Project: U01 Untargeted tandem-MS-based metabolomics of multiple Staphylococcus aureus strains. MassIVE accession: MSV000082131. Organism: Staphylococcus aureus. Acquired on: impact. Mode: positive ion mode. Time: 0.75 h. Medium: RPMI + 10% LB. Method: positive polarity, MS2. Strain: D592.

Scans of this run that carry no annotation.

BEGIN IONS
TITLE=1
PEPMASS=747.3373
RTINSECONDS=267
747.332 991
488.287 49
357.106 286
245.167 126
245.129 45
244.164 999
232.061 63
226.155 104
147.111 73
129.100 67
END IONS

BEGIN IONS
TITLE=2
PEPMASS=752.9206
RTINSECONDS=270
653.361 242
638.351 231
635.350 121
453.244 300
425.252 128
340.161 415
316.186 127
226.117 301
216.142 155
215.138 999
END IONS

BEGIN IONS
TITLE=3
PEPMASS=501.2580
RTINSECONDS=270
337.220 291
261.125 227
252.131 214
245.129 223
230.113 999
226.117 207
217.135 224
213.087 308
183.148 434
155.082 407
END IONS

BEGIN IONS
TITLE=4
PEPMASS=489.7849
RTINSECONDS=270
453.242 295
340.162 777
326.207 542
247.155 209
229.153 999
226.116 566
198.125 154
173.128 533
134.066 146
116.070 199
END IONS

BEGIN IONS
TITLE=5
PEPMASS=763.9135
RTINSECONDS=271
664.358 411
663.856 563
453.247 185
341.165 211
340.160 438
316.182 131
244.126 151
226.117 512
215.138 999
173.129 343
END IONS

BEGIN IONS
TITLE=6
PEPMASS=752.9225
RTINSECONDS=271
653.362 248
638.350 178
635.346 93
453.245 247
425.249 105
340.160 390
316.185 110
226.117 228
216.142 103
215.138 999
END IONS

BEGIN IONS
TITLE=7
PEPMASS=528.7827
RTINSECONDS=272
397.207 170
369.214 117
284.124 506
230.157 122
229.155 999
219.136 139
186.124 321
155.081 399
127.086 276
120.081 87
END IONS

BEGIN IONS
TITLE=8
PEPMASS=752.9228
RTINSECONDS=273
653.362 242
638.353 213
635.351 103
537.301 104
453.246 269
425.250 119
340.161 430
316.186 124
226.117 250
215.138 999
END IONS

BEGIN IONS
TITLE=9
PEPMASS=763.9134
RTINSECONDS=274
664.864 138
664.353 299
663.856 327
653.368 193
453.247 324
357.214 209
340.163 484
226.118 286
215.138 999
173.127 207
END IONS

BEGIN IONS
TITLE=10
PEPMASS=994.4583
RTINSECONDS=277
994.454 435
879.382 303
619.277 526
618.288 568
506.196 294
505.207 413
376.187 999
358.137 307
261.123 776
233.128 279
END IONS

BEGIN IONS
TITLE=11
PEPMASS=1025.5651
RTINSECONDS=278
1025.562 689
829.433 110
828.430 428
827.428 999
782.461 179
781.458 407
653.401 79
584.326 100
583.322 327
455.264 106
END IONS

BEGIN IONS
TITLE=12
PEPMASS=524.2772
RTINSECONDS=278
508.238 312
455.264 264
425.707 332
425.208 999
376.681 394
342.181 279
245.113 771
217.134 246
199.142 191
171.147 716
END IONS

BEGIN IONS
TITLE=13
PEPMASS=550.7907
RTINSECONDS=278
365.216 240
337.222 419
252.135 187
235.143 191
230.112 999
217.132 215
213.086 237
183.149 263
155.082 262
136.075 257
END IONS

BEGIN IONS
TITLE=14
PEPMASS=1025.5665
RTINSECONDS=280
1025.562 639
829.430 115
828.429 407
827.425 999
782.458 168
781.455 403
584.324 97
583.321 334
455.263 107
342.181 91
END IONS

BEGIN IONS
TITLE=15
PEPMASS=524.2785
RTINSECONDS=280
508.245 345
425.707 274
425.209 999
376.686 403
342.183 226
245.114 704
229.154 607
217.133 347
171.147 947
120.080 215
END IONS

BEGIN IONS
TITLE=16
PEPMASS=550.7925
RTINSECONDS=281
365.218 218
337.223 431
252.135 177
235.143 219
230.113 999
217.133 223
213.088 194
183.149 288
155.081 327
136.075 291
END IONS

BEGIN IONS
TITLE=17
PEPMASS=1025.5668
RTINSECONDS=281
1025.565 642
829.433 111
828.432 434
827.429 999
782.466 192
781.460 434
653.402 100
584.326 116
583.326 361
455.264 130
END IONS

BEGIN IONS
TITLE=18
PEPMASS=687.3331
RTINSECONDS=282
534.221 207
440.250 153
309.146 87
288.119 89
230.159 146
229.155 999
217.082 257
212.103 178
189.087 89
167.081 109
END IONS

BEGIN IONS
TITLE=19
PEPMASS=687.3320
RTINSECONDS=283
534.219 217
440.250 151
309.145 96
288.118 88
230.157 119
229.154 999
217.082 257
212.103 207
189.087 67
167.081 113
END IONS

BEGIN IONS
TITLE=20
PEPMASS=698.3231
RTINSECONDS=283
554.770 99
534.221 90
440.250 90
288.119 95
230.159 81
229.154 999
217.081 461
212.101 119
189.087 99
171.075 75
END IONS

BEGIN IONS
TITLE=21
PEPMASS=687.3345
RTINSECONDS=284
534.219 224
440.247 141
309.144 90
288.116 74
230.156 123
229.153 999
217.081 285
212.102 211
189.085 82
167.081 164
END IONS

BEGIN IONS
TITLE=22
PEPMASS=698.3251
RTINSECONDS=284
554.767 119
534.219 121
462.229 104
440.253 124
230.155 169
229.153 999
217.081 401
212.101 91
189.085 126
183.149 85
END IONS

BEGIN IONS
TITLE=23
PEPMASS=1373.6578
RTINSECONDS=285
1373.661 999
936.415 176
935.423 283
934.415 742
916.406 189
553.331 145
441.252 147
440.250 884
229.154 369
212.103 147
END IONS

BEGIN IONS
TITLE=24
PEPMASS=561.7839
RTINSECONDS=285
365.217 289
337.222 510
263.137 654
245.129 444
235.145 791
230.111 995
217.131 511
155.081 281
136.074 999
133.062 233
END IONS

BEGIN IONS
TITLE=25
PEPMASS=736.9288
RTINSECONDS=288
638.344 70
620.336 64
245.122 90
244.130 70
229.154 98
217.130 86
214.125 135
213.123 999
200.139 142
116.075 70
END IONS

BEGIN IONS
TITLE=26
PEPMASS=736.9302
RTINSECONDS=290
326.208 87
308.193 88
263.140 159
245.126 142
229.154 139
217.134 112
214.126 143
213.123 999
183.145 115
116.067 121
END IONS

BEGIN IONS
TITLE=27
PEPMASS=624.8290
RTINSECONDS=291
623.032 219
622.029 999
558.017 35
541.010 25
540.006 118
477.990 43
475.993 31
455.988 19
413.975 16
393.971 21
END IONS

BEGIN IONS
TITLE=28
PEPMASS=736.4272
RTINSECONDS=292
638.344 106
360.189 202
326.213 72
245.130 77
244.123 63
230.113 92
229.155 92
214.124 77
213.122 999
183.146 68
END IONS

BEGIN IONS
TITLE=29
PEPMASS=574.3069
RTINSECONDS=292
572.035 180
302.152 218
229.158 576
213.121 195
211.146 189
198.085 218
187.108 999
183.152 188
116.071 376
110.071 464
END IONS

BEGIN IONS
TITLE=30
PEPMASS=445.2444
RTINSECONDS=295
399.206 195
383.226 258
286.177 227
245.128 336
235.144 318
230.158 166
229.154 786
217.133 656
155.081 337
136.075 999
END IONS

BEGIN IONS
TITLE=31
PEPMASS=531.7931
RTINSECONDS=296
409.242 204
391.231 112
329.222 114
308.194 139
244.127 126
230.112 178
229.153 173
215.138 999
195.080 119
183.105 120
END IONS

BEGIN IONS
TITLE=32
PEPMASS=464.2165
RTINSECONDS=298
464.215 328
408.672 228
408.172 621
407.675 999
371.137 107
358.140 138
219.148 138
185.094 93
136.078 287
86.097 104
END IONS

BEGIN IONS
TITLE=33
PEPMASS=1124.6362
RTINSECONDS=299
1124.630 963
928.501 142
927.498 508
926.494 999
782.461 242
781.457 539
584.325 117
583.321 383
472.238 104
455.264 121
END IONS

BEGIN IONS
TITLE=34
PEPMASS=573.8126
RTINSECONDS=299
475.243 563
474.741 999
455.265 276
426.215 351
344.180 371
342.180 257
227.100 274
217.133 225
199.107 249
171.148 648
END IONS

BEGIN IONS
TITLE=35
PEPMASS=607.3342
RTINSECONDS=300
365.216 324
337.224 364
245.127 150
230.113 999
217.135 233
213.085 182
185.165 193
183.149 148
155.080 195
136.076 156
END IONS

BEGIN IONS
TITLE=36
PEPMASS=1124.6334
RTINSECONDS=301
1124.639 795
928.508 142
927.504 495
926.499 999
782.465 223
781.462 521
584.329 117
583.326 390
472.241 103
455.266 108
END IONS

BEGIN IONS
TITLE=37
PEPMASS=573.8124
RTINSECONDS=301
475.245 461
474.742 999
455.265 261
426.216 374
344.181 291
245.124 248
227.099 252
217.131 322
199.143 316
171.147 740
END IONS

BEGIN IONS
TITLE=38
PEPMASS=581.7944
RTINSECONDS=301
581.797 999
533.765 224
532.762 225
532.255 425
523.260 192
509.241 156
482.719 220
468.244 167
410.209 189
171.148 359
END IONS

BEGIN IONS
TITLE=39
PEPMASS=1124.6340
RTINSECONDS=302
1124.635 958
928.500 124
927.501 494
926.498 999
782.462 201
781.460 525
584.332 140
583.326 430
455.268 129
344.181 117
END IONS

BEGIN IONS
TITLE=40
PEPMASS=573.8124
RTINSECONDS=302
475.247 487
474.745 999
455.266 304
426.218 271
342.183 264
245.130 276
227.102 368
217.134 275
199.145 281
171.149 464
END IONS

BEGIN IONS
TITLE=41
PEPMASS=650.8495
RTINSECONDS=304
609.345 148
594.325 199
365.219 225
337.223 306
300.194 167
252.134 143
231.118 144
230.114 999
201.123 460
173.128 244
END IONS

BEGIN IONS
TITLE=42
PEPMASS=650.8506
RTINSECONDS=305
594.329 148
365.221 175
337.222 293
300.192 229
231.114 145
230.114 999
213.083 156
201.121 472
183.149 184
173.127 209
END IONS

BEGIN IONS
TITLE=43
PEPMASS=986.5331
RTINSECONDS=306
986.542 714
871.477 207
725.410 280
724.406 281
609.333 135
481.280 476
480.281 999
383.234 117
365.215 714
337.225 299
END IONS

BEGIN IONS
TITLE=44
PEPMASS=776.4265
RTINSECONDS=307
725.423 201
707.404 142
583.327 270
486.270 96
455.265 103
331.159 97
296.196 125
246.115 102
245.113 999
230.111 155
END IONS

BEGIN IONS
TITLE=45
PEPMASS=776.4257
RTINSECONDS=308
725.421 235
626.351 145
584.323 147
583.320 413
455.264 135
342.177 168
331.157 161
296.197 222
245.113 999
230.112 262
END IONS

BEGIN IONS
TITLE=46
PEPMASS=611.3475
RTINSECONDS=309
583.324 226
492.311 134
455.264 230
342.183 179
296.195 389
246.113 131
245.113 999
197.128 325
169.133 211
120.081 133
END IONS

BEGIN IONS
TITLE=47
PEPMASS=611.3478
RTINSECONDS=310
583.324 214
455.268 97
427.267 100
395.263 150
342.180 206
296.197 271
246.115 117
245.111 999
197.127 332
169.132 123
END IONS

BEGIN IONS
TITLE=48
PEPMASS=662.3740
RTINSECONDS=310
584.324 126
583.323 227
496.311 135
455.267 115
397.239 219
342.177 88
298.176 125
245.112 999
229.151 93
199.107 99
END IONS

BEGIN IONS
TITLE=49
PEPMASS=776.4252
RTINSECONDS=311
725.416 183
707.402 142
583.322 409
464.213 183
358.205 149
296.194 202
245.113 999
230.118 284
229.152 159
217.135 186
END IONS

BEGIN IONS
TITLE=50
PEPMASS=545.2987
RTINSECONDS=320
383.230 520
300.194 492
286.176 352
245.130 295
229.153 778
217.131 325
201.124 715
173.127 999
155.080 513
136.075 286
END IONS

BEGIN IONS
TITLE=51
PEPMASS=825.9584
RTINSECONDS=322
725.419 487
707.405 372
626.354 300
583.325 608
345.188 397
344.183 999
331.160 306
296.191 355
230.113 461
227.102 549
END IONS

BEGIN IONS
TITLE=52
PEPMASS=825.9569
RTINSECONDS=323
726.412 170
725.418 211
707.403 155
626.353 179
583.322 455
344.181 999
296.197 186
230.113 242
227.102 389
199.106 220
END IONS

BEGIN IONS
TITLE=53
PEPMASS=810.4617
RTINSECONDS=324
644.284 71
639.331 57
638.349 67
361.196 222
360.192 999
264.146 104
263.139 386
244.130 111
229.157 79
199.140 59
END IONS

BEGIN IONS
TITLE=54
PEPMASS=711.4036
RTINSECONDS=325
583.327 373
496.309 317
455.266 227
397.242 357
345.184 307
344.182 999
298.172 306
229.117 264
227.103 529
199.106 565
END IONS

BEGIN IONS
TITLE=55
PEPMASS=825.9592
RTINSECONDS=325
726.418 204
725.414 352
583.328 652
455.272 237
344.181 999
331.163 232
296.193 267
230.112 358
227.100 230
197.129 187
END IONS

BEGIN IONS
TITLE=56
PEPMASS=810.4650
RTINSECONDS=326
638.359 105
409.245 75
361.190 215
360.191 999
312.190 64
264.146 52
263.137 401
229.153 54
228.138 57
200.137 76
END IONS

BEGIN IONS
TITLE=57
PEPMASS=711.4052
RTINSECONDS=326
583.323 259
496.302 441
397.241 255
345.183 197
344.180 999
298.174 255
296.201 200
229.119 226
227.101 508
199.105 208
END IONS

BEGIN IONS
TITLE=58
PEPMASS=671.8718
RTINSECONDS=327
583.337 211
455.264 200
395.263 264
344.180 483
296.197 524
227.111 183
217.131 162
199.104 154
197.128 999
169.132 660
END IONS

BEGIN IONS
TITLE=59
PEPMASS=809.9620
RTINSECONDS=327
638.331 102
620.325 91
512.273 75
361.193 343
360.191 999
263.139 608
245.114 75
213.121 117
195.109 105
120.081 84
END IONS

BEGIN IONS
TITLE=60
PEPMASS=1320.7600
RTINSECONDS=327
1320.752 999
977.575 170
928.472 96
927.503 360
926.501 489
849.515 97
584.323 146
583.318 151
455.280 92
393.253 96
END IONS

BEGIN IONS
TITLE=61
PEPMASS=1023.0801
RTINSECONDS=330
653.365 247
638.364 72
635.350 99
538.294 74
361.195 235
360.194 999
326.203 88
263.140 151
226.112 82
126.053 70
END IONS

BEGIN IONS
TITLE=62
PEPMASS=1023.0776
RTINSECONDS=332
653.369 125
638.349 82
635.332 46
453.243 75
362.199 67
361.195 160
360.192 999
340.156 78
263.137 223
226.118 77
END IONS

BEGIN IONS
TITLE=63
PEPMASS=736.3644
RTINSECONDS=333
736.360 999
728.355 156
727.365 138
614.302 189
536.811 156
479.741 164
409.204 158
381.206 182
245.113 353
169.133 339
END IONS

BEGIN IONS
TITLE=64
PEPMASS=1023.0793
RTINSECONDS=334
834.480 45
829.833 45
653.361 141
635.359 43
453.243 76
362.193 69
361.196 142
360.192 999
340.167 42
263.140 148
END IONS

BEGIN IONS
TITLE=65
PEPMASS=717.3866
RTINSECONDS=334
583.328 296
508.276 386
455.263 213
409.206 471
381.213 292
342.183 221
310.141 279
245.113 999
229.154 175
169.135 312
END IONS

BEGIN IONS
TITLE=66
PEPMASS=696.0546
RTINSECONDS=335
584.328 187
583.327 378
455.263 240
409.241 172
342.185 251
246.127 164
245.113 999
228.132 142
217.135 138
200.141 656
END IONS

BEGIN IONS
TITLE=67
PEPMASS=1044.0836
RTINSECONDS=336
829.430 65
828.426 184
827.427 380
584.325 107
583.326 337
355.162 95
342.178 95
246.114 162
245.112 999
200.139 68
END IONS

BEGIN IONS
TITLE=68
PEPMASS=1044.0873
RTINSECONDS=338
1032.609 87
829.443 81
828.436 164
827.428 497
638.339 70
584.327 117
583.322 359
455.270 89
246.114 103
245.113 999
END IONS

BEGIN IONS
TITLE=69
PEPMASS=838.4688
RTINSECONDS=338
827.439 122
821.428 126
653.358 103
584.327 99
583.330 372
455.267 118
453.242 104
246.118 177
245.113 999
226.118 156
END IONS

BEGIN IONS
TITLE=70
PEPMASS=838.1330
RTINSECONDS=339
827.431 146
653.361 175
584.330 118
583.323 311
455.267 113
453.247 169
342.184 98
340.162 198
246.118 105
245.113 999
END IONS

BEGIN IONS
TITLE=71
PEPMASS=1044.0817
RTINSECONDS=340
1032.614 108
828.437 248
827.429 519
584.328 216
583.325 460
373.171 122
355.164 140
342.182 142
246.117 275
245.113 999
END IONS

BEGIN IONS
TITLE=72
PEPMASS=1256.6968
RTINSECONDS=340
1032.613 145
828.430 558
827.425 999
654.360 190
653.365 456
584.327 177
583.327 590
453.247 128
246.121 157
245.112 825
END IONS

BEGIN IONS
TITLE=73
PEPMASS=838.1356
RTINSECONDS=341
827.429 157
653.356 178
584.331 112
583.320 356
455.261 119
453.248 152
342.182 145
340.162 146
246.115 129
245.112 999
END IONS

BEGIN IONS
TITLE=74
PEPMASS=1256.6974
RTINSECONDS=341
1032.609 150
829.446 136
828.433 434
827.431 999
654.369 115
653.359 337
584.330 193
583.322 729
373.170 139
245.114 788
END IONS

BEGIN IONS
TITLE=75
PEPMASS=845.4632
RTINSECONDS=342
843.411 614
653.361 254
583.322 436
455.264 173
453.237 300
342.172 169
340.166 260
245.112 999
226.119 206
173.128 231
END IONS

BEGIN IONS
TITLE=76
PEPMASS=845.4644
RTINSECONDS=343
843.404 999
653.364 145
584.332 123
583.327 193
472.283 101
454.241 112
453.245 167
357.181 105
245.112 933
226.115 159
END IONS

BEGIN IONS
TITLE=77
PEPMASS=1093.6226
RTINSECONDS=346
1032.616 119
927.492 248
926.492 579
584.325 104
583.321 350
472.236 97
345.182 183
344.180 999
227.101 231
199.109 95
END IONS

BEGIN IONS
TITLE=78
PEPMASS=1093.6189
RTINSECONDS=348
1032.611 61
927.504 241
926.497 418
638.352 59
584.321 81
583.323 270
455.265 66
345.184 188
344.181 999
227.102 259
END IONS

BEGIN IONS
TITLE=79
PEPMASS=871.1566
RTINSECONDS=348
653.363 227
584.326 179
583.322 492
455.266 192
453.244 215
345.181 201
344.178 999
342.178 158
340.161 169
227.100 329
END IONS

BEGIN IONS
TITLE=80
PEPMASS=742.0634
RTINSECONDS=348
667.025 121
666.691 263
666.354 407
666.020 297
474.747 140
228.134 128
200.138 999
183.149 176
155.117 129
141.102 113
END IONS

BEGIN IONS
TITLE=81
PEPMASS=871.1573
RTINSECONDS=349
653.362 339
584.326 175
583.325 547
453.245 268
345.184 205
344.181 999
340.161 206
229.118 152
227.102 381
199.107 211
END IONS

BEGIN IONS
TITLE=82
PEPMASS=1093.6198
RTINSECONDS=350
927.504 215
926.500 426
584.325 89
583.325 221
454.225 75
345.184 207
344.181 999
229.119 93
227.101 142
199.106 81
END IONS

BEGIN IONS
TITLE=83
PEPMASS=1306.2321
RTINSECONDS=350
928.500 155
927.499 473
926.496 896
654.357 132
653.359 397
583.320 321
453.243 158
345.181 222
344.180 999
227.102 229
END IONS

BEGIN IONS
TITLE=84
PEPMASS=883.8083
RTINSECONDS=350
817.438 320
817.102 330
653.359 280
454.248 287
453.246 682
344.181 999
340.162 821
227.103 446
226.119 749
173.129 274
END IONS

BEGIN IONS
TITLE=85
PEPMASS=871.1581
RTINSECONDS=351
653.362 292
638.348 177
584.321 182
583.323 511
455.266 225
453.242 231
344.180 999
340.161 161
227.103 385
199.106 172
END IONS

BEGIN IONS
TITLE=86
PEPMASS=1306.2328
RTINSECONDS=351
928.507 133
927.502 555
926.502 797
653.359 416
584.330 180
583.326 340
472.244 163
345.185 196
344.181 999
227.105 248
END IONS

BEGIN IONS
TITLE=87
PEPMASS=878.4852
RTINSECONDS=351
653.364 295
638.351 192
583.322 467
453.239 340
344.182 999
340.160 381
230.115 155
227.101 301
226.119 255
199.108 211
END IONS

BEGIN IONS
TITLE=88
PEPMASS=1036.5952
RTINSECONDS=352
1033.622 92
927.509 108
926.500 374
584.327 115
583.325 333
455.265 87
345.185 209
344.179 999
229.112 85
227.100 167
END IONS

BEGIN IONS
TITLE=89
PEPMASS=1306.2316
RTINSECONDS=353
927.503 467
926.503 999
654.363 149
653.364 370
638.341 139
583.329 292
472.241 165
345.188 260
344.183 879
227.100 257
END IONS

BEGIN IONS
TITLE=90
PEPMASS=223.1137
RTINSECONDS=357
210.011 129
209.010 727
208.032 257
207.032 889
196.971 62
192.994 88
192.001 232
191.000 999
176.067 75
162.967 58
END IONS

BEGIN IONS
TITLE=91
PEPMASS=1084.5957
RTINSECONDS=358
1032.630 276
926.499 627
839.418 223
638.348 331
584.330 205
583.323 343
365.215 263
345.179 292
344.180 999
229.119 223
END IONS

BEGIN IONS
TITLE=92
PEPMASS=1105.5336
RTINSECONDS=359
1105.541 999
1084.572 91
1048.260 47
1012.482 45
915.748 47
870.397 45
599.347 50
344.185 50
247.137 58
211.093 58
END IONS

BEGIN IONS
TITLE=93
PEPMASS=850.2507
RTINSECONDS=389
445.125 170
429.083 391
373.093 166
371.098 459
359.028 295
356.074 298
355.069 999
299.061 209
285.009 165
223.062 183
END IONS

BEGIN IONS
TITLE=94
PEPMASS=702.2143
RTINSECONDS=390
429.086 210
371.100 221
359.025 331
356.071 263
355.070 999
341.016 192
299.063 333
285.009 230
281.051 222
223.062 414
END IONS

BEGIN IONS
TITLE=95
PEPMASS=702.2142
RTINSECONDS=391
429.088 219
359.027 367
356.069 330
355.069 999
341.016 214
299.060 308
285.009 321
281.052 218
225.043 218
223.064 444
END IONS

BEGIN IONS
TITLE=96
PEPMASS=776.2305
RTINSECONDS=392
429.090 294
371.100 390
359.029 343
357.066 188
356.071 330
355.069 999
341.020 215
299.061 368
281.052 207
223.064 292
END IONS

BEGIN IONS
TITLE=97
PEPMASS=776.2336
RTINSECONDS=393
429.089 176
371.102 358
359.028 407
356.068 458
355.070 999
341.021 198
299.062 410
281.051 195
267.001 190
223.061 399
END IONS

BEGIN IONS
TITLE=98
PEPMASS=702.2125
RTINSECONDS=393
371.101 207
359.028 275
357.072 185
356.074 249
355.070 999
341.021 337
299.059 300
281.049 266
225.041 254
223.063 450
END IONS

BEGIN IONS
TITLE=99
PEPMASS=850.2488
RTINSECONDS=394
371.101 582
359.028 355
357.070 321
356.069 521
355.069 999
299.061 407
285.009 185
281.049 187
267.000 185
223.063 378
END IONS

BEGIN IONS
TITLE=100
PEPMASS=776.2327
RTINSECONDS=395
429.089 320
371.100 253
359.028 292
356.073 218
355.070 999
341.020 246
299.060 426
285.011 318
281.050 273
223.062 347
END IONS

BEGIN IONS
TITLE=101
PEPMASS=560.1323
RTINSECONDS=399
560.133 999
358.066 118
302.064 131
301.058 140
285.049 96
284.062 150
283.047 118
225.060 172
209.028 129
114.071 97
END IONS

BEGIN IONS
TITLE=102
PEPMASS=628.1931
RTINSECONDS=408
371.098 290
357.067 199
356.069 299
355.069 999
299.060 377
285.008 253
281.049 213
266.998 152
225.041 231
223.063 478
END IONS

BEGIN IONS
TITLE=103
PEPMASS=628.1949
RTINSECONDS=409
371.100 174
359.027 199
356.070 346
355.068 999
299.061 402
285.010 370
281.049 235
266.998 274
225.043 236
223.061 499
END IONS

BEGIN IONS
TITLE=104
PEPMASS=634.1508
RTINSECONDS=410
634.148 999
631.477 104
359.053 137
358.062 358
357.069 369
356.066 110
301.059 165
299.057 145
225.037 114
219.063 113
END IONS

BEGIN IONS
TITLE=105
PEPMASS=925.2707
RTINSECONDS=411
430.090 171
429.087 375
372.108 191
371.105 382
359.027 376
356.067 359
355.068 999
341.017 193
299.059 214
223.061 259
END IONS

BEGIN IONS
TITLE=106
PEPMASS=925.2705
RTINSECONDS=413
430.089 262
429.084 317
372.102 215
371.100 476
359.029 373
357.069 262
356.064 313
355.068 999
299.064 279
223.065 190
END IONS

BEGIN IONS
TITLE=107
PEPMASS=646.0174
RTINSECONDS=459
644.016 999
510.295 73
472.005 55
470.993 55
426.897 58
393.046 55
379.082 58
365.082 63
343.990 61
295.950 62
END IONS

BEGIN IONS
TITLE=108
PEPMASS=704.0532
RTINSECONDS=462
685.979 72
645.007 123
644.006 999
622.028 66
546.372 50
524.970 61
455.785 60
290.873 55
273.853 74
196.057 54
END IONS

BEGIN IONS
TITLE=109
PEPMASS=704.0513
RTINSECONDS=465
645.021 88
644.016 999
623.058 57
602.042 110
516.918 55
440.835 53
394.119 54
382.867 57
354.925 59
END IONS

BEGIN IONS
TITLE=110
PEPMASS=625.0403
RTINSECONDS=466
623.032 333
622.027 999
558.019 42
541.011 29
540.006 114
477.989 44
475.997 26
455.989 21
415.972 19
393.970 25
END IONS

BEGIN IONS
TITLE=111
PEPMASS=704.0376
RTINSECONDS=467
645.073 63
645.024 259
644.009 999
643.381 71
544.414 75
420.414 74
318.955 57
258.149 63
252.973 71
84.067 68
END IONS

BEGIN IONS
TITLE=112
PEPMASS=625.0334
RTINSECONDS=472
623.032 328
622.028 999
558.015 37
541.008 27
540.007 140
477.988 50
475.993 30
455.986 22
413.976 21
393.970 25
END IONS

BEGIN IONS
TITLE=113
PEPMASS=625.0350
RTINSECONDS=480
623.032 330
622.029 999
558.018 36
541.008 29
540.005 115
477.990 48
475.995 26
455.987 28
393.970 36
331.954 19
END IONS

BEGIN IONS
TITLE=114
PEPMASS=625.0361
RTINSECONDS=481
623.031 308
622.028 999
558.014 42
541.007 28
540.007 106
477.992 48
475.992 31
455.989 25
413.979 21
393.971 23
END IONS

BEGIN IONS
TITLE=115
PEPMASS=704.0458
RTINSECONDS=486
645.013 164
644.010 999
622.019 45
602.048 64
583.007 27
538.958 30
388.967 27
185.045 30
84.080 38
END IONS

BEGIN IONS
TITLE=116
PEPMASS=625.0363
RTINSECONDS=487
623.031 334
622.028 999
558.017 39
541.011 32
540.006 123
477.990 49
475.993 32
455.988 26
393.970 36
331.955 25
END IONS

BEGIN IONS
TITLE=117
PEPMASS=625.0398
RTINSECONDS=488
623.032 330
622.029 999
558.016 44
541.011 35
540.007 113
477.990 53
475.990 32
455.987 24
413.977 23
393.970 28
END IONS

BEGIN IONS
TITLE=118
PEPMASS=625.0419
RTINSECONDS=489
623.032 361
622.029 999
558.020 53
541.008 39
540.007 137
477.989 56
475.994 28
455.987 25
413.974 23
393.969 38
END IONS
